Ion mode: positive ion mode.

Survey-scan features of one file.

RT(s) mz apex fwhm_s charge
3156 438.8 2.1e5 29 -
3159 586.7 2.0e5 90 -
3162 499.8 1.9e5 98 -
3164 632.1 2.0e5 20 -
3167 552.7 2.2e5 20 -
3167 357.8 2.2e5 104 -
3170 674.6 2.1e5 26 -
3170 545.9 2.0e5 95 -
3170 515.6 1.9e5 29 -
3173 536.2 2.3e5 99 -
3173 707.2 1.8e5 70 -
3176 476.8 2.0e5 26 -
3176 658.9 1.8e5 32 -
3179 817.1 1.8e5 9 -
3182 574.4 1.9e5 18 -
3182 676.7 1.9e5 18 -
3182 439.8 1.9e5 224 -
3182 688.7 1.9e5 58 -
3185 370.9 2.1e5 87 -
3185 484.0 1.8e5 41 -
3188 478.2 3.2e5 24 -
3191 478.6 3.9e5 52 -
3191 562.9 2.4e5 49 -
3191 579.0 2.2e5 57 -
3194 582.4 1.8e5 26 -
3197 363.3 3.4e5 58 -
3197 479.2 2.8e5 67 -
3197 693.3 2.4e5 38 1
3197 689.7 2.1e5 48 -
3200 568.4 2.4e5 29 -
3200 597.5 2.3e5 20 -
3200 611.1 2.3e5 29 -
3200 548.2 2.1e5 35 -
3200 648.6 1.8e5 57 -
3202 444.2 2.6e5 54 -
3202 436.7 2.4e5 17 -
3202 475.7 2.1e5 20 -
3205 677.7 2.1e5 78 -
3205 398.2 1.9e5 61 -
3208 622.6 2.3e5 52 -
3208 678.2 1.8e5 26 -
3211 548.9 2.4e5 20 -
3211 505.9 2.4e5 57 -
3211 566.2 2.1e5 167 -
3211 591.9 2.0e5 61 -
3211 484.6 2.0e5 58 -
3214 463.2 2.4e5 52 -
3214 543.0 1.9e5 58 -
3217 436.0 3.2e5 81 -
3217 900.0 2.4e5 69 -
3217 699.6 2.0e5 63 -
3217 627.5 1.9e5 55 -
3220 608.9 3.9e5 31 1
3220 462.1 3.7e5 172 -
3220 548.5 2.7e5 35 -
3220 376.1 2.5e5 233 -
3220 859.3 2.5e5 37 1
3220 592.3 2.5e5 40 -
3220 542.1 2.3e5 43 -
3220 644.6 1.9e5 37 -
3220 628.0 1.8e5 55 -
3222 674.6 3.1e5 58 -
3222 474.7 2.7e5 28 -
3222 460.8 2.1e5 20 -
3222 658.4 1.9e5 57 -
3222 518.1 1.9e5 58 -
3225 590.9 3.9e5 37 -
3225 698.1 2.3e5 34 -
3225 573.3 2.0e5 23 -
3228 595.5 2.0e5 66 -
3231 371.7 2.1e5 58 -
3231 571.6 2.0e5 83 -
3231 606.8 1.9e5 14 -
3234 640.3 2.0e5 28 -
3234 518.8 2.0e5 38 -
3234 476.1 1.9e5 52 -
3234 612.9 1.9e5 40 -
3234 443.4 1.9e5 69 -
3236 462.9 2.8e5 26 -
3236 375.6 2.3e5 129 -
3242 511.4 2.0e5 49 -
3245 900.4 2.4e5 27 -
3245 583.4 2.3e5 23 -
3245 562.6 2.1e5 32 -
3245 355.2 2.0e5 57 -
3245 600.6 1.9e5 52 -
3245 693.6 1.9e5 26 -
3248 464.0 2.7e5 138 -
3248 588.9 1.9e5 60 -
3251 425.2 2.8e5 30 -
3251 546.3 2.6e5 90 -
3251 565.0 2.2e5 68 -
3251 651.9 1.9e5 46 -
3254 638.5 1.8e5 37 -
3257 356.2 1.9e5 52 -
3257 566.9 1.8e5 55 -
3260 422.0 2.4e5 88 -
3263 582.3 3.9e5 66 -
3263 566.1 2.3e5 17 -
3263 620.8 2.1e5 70 -
3263 563.1 2.1e5 17 -
3263 687.9 1.8e5 74 -
3266 652.7 2.3e5 43 -
3266 564.5 2.1e5 37 -
3266 433.9 2.1e5 67 -
3269 583.0 3.7e5 31 -
3269 657.5 1.9e5 115 -
3269 672.4 1.9e5 64 -
3269 362.0 1.9e5 92 -
3271 649.0 2.6e5 25 -
3271 632.2 2.4e5 141 -
3271 463.2 2.1e5 37 -
3271 401.1 2.1e5 87 -
3271 586.5 2.1e5 60 -
3271 520.4 1.9e5 39 -
3271 411.0 1.9e5 28 -
3271 685.9 1.9e5 31 -
3274 621.9 3.0e5 36 -
3277 631.7 3.1e5 124 -
3277 601.1 2.1e5 53 -
3277 560.3 2.1e5 79 -
3280 656.4 1.9e5 100 -
3283 567.7 2.4e5 25 -
3283 622.7 2.3e5 40 -
3283 442.9 2.2e5 26 -
3283 714.0 2.1e5 36 1
3283 571.3 2.0e5 40 -
3283 562.3 1.9e5 26 -
3286 566.7 3.4e5 23 -
3286 671.2 3.0e5 83 -
3286 565.6 2.5e5 50 -
3286 572.7 2.1e5 89 -
3286 516.4 2.0e5 49 -
3286 571.8 1.9e5 27 -
3288 456.7 2.1e5 116 -
3288 539.0 1.8e5 86 -
3291 704.5 2.3e5 36 -
3291 691.0 2.1e5 36 -
3291 583.6 2.0e5 17 -
3294 650.2 2.0e5 58 -
3294 679.6 2.0e5 25 -
3294 634.8 2.0e5 53 -
3294 705.0 2.0e5 22 -
3294 660.9 1.9e5 47 -
3297 631.1 3.7e5 207 -
3297 630.1 3.2e5 56 -
3297 649.1 2.7e5 13 -
3297 578.6 2.5e5 47 -
3297 619.4 2.2e5 47 -
3297 623.5 2.2e5 116 -
3297 535.3 1.9e5 16 -
3297 604.3 1.9e5 36 -
3297 498.1 1.9e5 36 -
3297 820.9 1.9e5 39 -
3300 586.1 2.7e5 42 1
3300 565.3 2.6e5 33 -
3300 563.0 2.2e5 14 -
3300 605.3 2.0e5 53 -
3300 657.1 2.0e5 19 -
3302 648.3 3.6e5 22 -
3302 411.5 2.9e5 39 -
3302 674.7 2.0e5 22 -
3302 636.2 1.9e5 27 -
3302 580.4 1.9e5 146 -
3305 625.6 2.2e5 27 -
3305 584.2 2.0e5 19 -
3305 706.8 1.9e5 47 -
3305 724.6 1.9e5 53 -
3305 656.1 1.9e5 90 -
3305 714.5 1.9e5 55 -
3305 465.1 1.8e5 62 -
3307 602.1 3.1e5 65 -
3307 625.0 2.0e5 59 -
3307 518.4 1.9e5 84 -
3307 564.0 1.9e5 30 -
3307 484.7 1.9e5 17 -
3307 579.3 1.9e5 76 -
3310 603.1 2.5e5 67 -
3310 580.7 2.4e5 30 -
3310 436.1 2.4e5 61 -
3310 704.2 2.1e5 23 -
3310 572.6 2.0e5 14 -
3310 618.4 1.9e5 65 -
3310 708.8 1.9e5 33 -
3310 686.2 1.9e5 36 -
3313 434.8 3.8e5 39 -
3313 610.0 2.7e5 78 -
3313 600.4 2.4e5 30 -
3313 616.9 2.2e5 61 -
3313 481.3 1.9e5 47 -
3313 681.3 1.8e5 59 -
3316 863.7 3.5e5 31 1
3316 494.4 1.9e5 19 -
3316 641.0 1.9e5 17 -
3316 591.3 1.9e5 112 -
3319 445.2 2.6e5 64 -
3319 519.3 2.4e5 42 -
3319 530.2 2.3e5 42 -
3319 695.0 2.2e5 31 -
3319 584.6 2.0e5 26 -
3319 685.5 1.9e5 52 -
3319 670.6 1.9e5 20 -
3319 497.3 1.9e5 39 -
3319 399.3 1.8e5 33 -
3322 863.1 4.2e5 23 -
3322 671.8 3.9e5 29 -
3322 462.2 2.3e5 36 -
3322 499.5 2.1e5 36 -
3322 628.2 2.0e5 64 -
3322 546.7 2.0e5 44 -
3322 430.4 1.9e5 31 -
3324 900.0 3.4e5 86 -
3324 588.6 3.1e5 36 -
3324 692.7 2.7e5 73 -
3324 595.3 2.4e5 71 -
3324 543.7 2.3e5 59 -
3324 446.6 2.1e5 34 -
3324 424.5 2.0e5 23 -
3324 655.1 2.0e5 26 -
3324 502.1 1.9e5 42 -
3324 732.9 1.9e5 37 -
3327 590.0 3.2e5 33 -
3327 537.4 2.9e5 14 -
3327 653.6 2.7e5 42 -
3327 617.4 2.3e5 70 -
3327 600.7 2.3e5 45 -
3327 626.8 2.2e5 28 -
3327 709.9 2.1e5 29 -
3327 553.2 2.1e5 31 -
3327 640.1 2.0e5 23 -
3327 610.6 2.0e5 39 -
3327 607.1 2.0e5 26 -
3327 502.9 2.0e5 75 -
3327 513.3 1.9e5 50 -
3327 527.2 1.9e5 57 -
3327 619.1 1.8e5 87 -
3330 529.2 3.2e5 23 -
3330 644.9 3.1e5 39 -
3330 900.5 2.8e5 55 -
3330 578.0 2.7e5 36 -
3330 560.6 2.4e5 51 -
3330 617.9 2.4e5 69 -
3330 446.1 2.3e5 44 -
3330 599.5 2.2e5 45 -
3330 570.4 2.1e5 92 -
3330 558.0 2.1e5 42 -
3330 514.1 2.0e5 30 -
3330 523.2 1.9e5 29 -
3333 568.5 2.4e5 75 -
3333 645.8 2.3e5 33 -
3333 425.4 2.3e5 31 -
3333 659.0 2.2e5 31 -
3333 638.3 2.0e5 47 -
3333 707.8 2.0e5 33 -
3333 629.4 2.0e5 73 -
3333 705.8 2.0e5 75 -
3336 504.8 2.6e5 63 -
3336 449.1 2.4e5 31 -
3336 534.4 2.2e5 39 -
3336 448.1 2.1e5 86 -
3336 578.7 2.1e5 27 -
3336 661.1 2.0e5 33 -
3336 696.7 2.0e5 40 -
3336 633.1 2.0e5 22 -
3339 693.4 3.2e5 45 -
3339 551.5 3.0e5 36 -
3339 589.0 2.8e5 39 -
3339 598.8 2.4e5 87 -
3339 574.7 2.1e5 51 -
3339 531.7 2.1e5 11 -
3339 475.1 1.9e5 51 -
3339 654.5 1.9e5 39 -
3341 666.7 2.3e5 42 -
3341 596.7 2.3e5 33 -
3341 514.9 2.2e5 66 -
3341 582.7 2.1e5 36 -
3341 545.7 2.0e5 42 -
3341 556.9 1.9e5 118 -
3341 571.4 1.9e5 48 -
3344 529.0 4.1e5 25 -
3344 517.0 3.0e5 30 -
3344 550.6 2.7e5 57 -
3344 552.3 2.5e5 22 -
3344 661.6 2.2e5 19 -
3344 699.9 2.2e5 87 -
3344 644.6 2.0e5 28 -
3344 378.0 1.9e5 22 -
3344 637.8 1.8e5 36 -
3346 427.6 4.1e5 34 1
3346 678.5 2.7e5 22 -
3346 707.2 2.6e5 36 -
3346 614.9 2.3e5 54 -
3346 567.7 2.3e5 76 -
3346 512.1 2.3e5 16 -
3346 695.7 2.2e5 22 -
3346 585.0 2.2e5 31 -
3346 579.1 2.0e5 22 -
3346 607.5 2.0e5 22 -
3346 564.8 1.9e5 51 -
3349 766.2 4.2e5 51 -
3349 522.8 2.7e5 45 -
3349 564.0 2.7e5 31 -
3349 613.0 2.7e5 73 -
3349 556.4 2.5e5 46 -
3349 572.1 2.4e5 53 -
3349 573.8 2.4e5 45 -
3349 692.4 2.1e5 53 -
3349 429.9 1.9e5 16 -
3349 682.1 1.8e5 51 -
3352 575.1 2.8e5 34 -
3352 530.7 2.5e5 88 -
3352 529.7 2.3e5 51 -
3352 587.0 2.2e5 40 -
3352 520.0 2.1e5 23 -
3352 471.7 1.9e5 82 -
3352 656.9 1.9e5 32 -
3352 720.0 1.9e5 20 -
3352 791.6 1.9e5 54 1
3352 508.4 1.9e5 27 -
3352 730.6 1.9e5 37 -
3355 715.0 2.2e5 42 -
3355 596.3 2.1e5 76 -
3355 516.2 1.9e5 56 -
3355 561.0 1.9e5 32 -
3358 562.6 3.0e5 51 -
3358 567.2 3.0e5 42 -
3358 506.1 2.7e5 59 -
3358 568.4 2.3e5 34 -
3358 471.2 2.3e5 34 -
3358 634.6 2.2e5 37 -
3358 545.2 1.9e5 32 -
3361 538.2 2.6e5 93 -
3361 542.9 2.5e5 74 -
3361 650.8 2.0e5 59 -
3361 513.7 1.9e5 71 -
3364 509.2 3.0e5 42 -
3364 561.5 2.8e5 84 -
3364 744.9 2.1e5 46 -
3364 569.1 2.0e5 37 -
3364 720.6 1.9e5 51 -
3364 734.9 1.9e5 48 -
3367 547.9 3.3e5 17 -
3367 375.4 2.7e5 100 -
3367 459.9 2.0e5 63 -
3367 633.7 1.9e5 18 -
3367 542.1 1.9e5 31 -
3367 399.8 1.9e5 94 -
3370 525.1 3.2e5 17 -
3370 680.8 2.5e5 25 -
3370 552.0 2.4e5 35 -
3370 737.6 2.1e5 18 -
3370 388.2 1.9e5 80 -
3370 497.7 1.9e5 12 -
3373 759.6 3.1e5 42 -
3373 523.4 2.7e5 28 -
3373 524.6 2.7e5 50 -
3378 385.6 2.7e5 16 -
3381 551.3 2.1e5 60 -
3383 578.0 2.4e5 37 -
3383 553.8 1.9e5 49 -
3386 510.3 2.9e5 32 -
3395 674.8 2.1e5 20 -
3398 540.0 3.5e5 27 -
3398 377.2 2.4e5 44 -
3398 357.9 2.1e5 392 -
3401 688.6 2.0e5 47 -
3401 368.9 1.9e5 86 -
3404 670.9 2.1e5 38 -
3410 548.9 2.9e5 72 -
3410 529.4 2.4e5 56 -
3413 357.2 3.7e5 35 -
3413 456.7 3.1e5 35 1
3416 630.6 2.2e5 24 -
3419 638.3 1.9e5 38 -
3422 578.1 2.9e5 23 1
3430 659.3 3.4e5 41 1
3433 848.0 2.6e5 23 -
3436 538.1 2.1e5 59 -
3436 582.9 2.0e5 50 -
3436 542.7 2.0e5 21 -
3439 613.9 2.2e5 64 -
3442 431.1 2.5e5 35 -
3445 550.9 2.1e5 38 -
3448 613.1 1.9e5 44 -
3448 689.4 1.9e5 41 -
3451 454.3 2.3e5 26 -
3451 497.8 2.2e5 41 -
3451 571.7 2.1e5 47 -
3453 563.8 3.9e5 47 -
3453 536.1 3.1e5 38 -
3453 553.3 2.4e5 29 -
3456 549.2 2.2e5 81 -
3456 693.5 2.1e5 35 -
3459 564.5 3.8e5 65 1
3459 539.6 2.1e5 38 -
3459 612.6 1.8e5 26 -
3462 510.8 2.0e5 81 -
3465 674.5 2.4e5 50 -
3465 613.6 2.2e5 58 -
3465 693.1 2.0e5 15 -
